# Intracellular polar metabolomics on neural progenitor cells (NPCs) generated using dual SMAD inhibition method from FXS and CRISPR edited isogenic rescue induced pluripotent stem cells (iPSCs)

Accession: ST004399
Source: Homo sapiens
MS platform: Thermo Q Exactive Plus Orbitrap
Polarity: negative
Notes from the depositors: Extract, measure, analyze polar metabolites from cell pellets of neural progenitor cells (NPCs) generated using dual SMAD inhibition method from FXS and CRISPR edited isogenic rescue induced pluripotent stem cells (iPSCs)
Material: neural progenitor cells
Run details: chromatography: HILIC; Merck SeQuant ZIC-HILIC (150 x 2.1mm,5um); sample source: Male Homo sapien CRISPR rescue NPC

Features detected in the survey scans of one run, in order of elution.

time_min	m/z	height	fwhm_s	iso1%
10.29	421.066	1.2e5	14	37
10.29	182.045	1.1e5	13	-
10.29	285.060	9.2e4	11	-
10.29	443.098	8.7e4	14	-
10.29	154.086	8.4e4	29	-
10.29	103.998	7.9e4	7	-
10.31	156.029	9.4e4	17	-
10.31	539.005	1.3e5	15	-
10.31	471.066	1.0e5	15	-
10.31	275.089	1.0e5	14	-
10.33	402.011	1.3e5	13	-
10.33	162.955	1.3e5	16	-
10.36	75.007	7.5e5	11	-
10.36	146.035	2.6e5	6	-
10.36	228.089	1.6e5	4	-
10.36	340.940	1.6e5	29	-
10.36	225.089	1.4e5	3	-
10.36	183.067	1.4e5	7	-
10.36	201.078	1.4e5	6	-
10.36	208.976	1.3e5	13	-
10.36	258.932	9.3e4	10	-
10.36	261.073	7.6e4	7	-
10.36	296.992	3.1e5	13	-
10.38	137.939	4.2e5	24	-
10.38	306.908	4.2e5	27	-
10.38	270.932	1.1e5	10	-
10.38	414.846	9.5e4	29	-
10.38	294.029	9.2e4	14	-
10.38	103.002	9.1e4	24	-
10.38	288.943	8.9e4	10	-
10.38	148.062	8.0e4	9	-
10.38	165.018	7.8e4	24	-
10.41	475.061	2.1e5	9	23
10.41	744.085	1.1e5	14	-
10.41	134.041	8.4e4	49	-
10.41	402.896	8.3e4	30	-
10.41	429.001	1.2e5	12	17
10.43	93.033	5.3e5	17	-
10.43	447.012	1.5e5	9	-
10.43	387.046	1.2e5	9	-
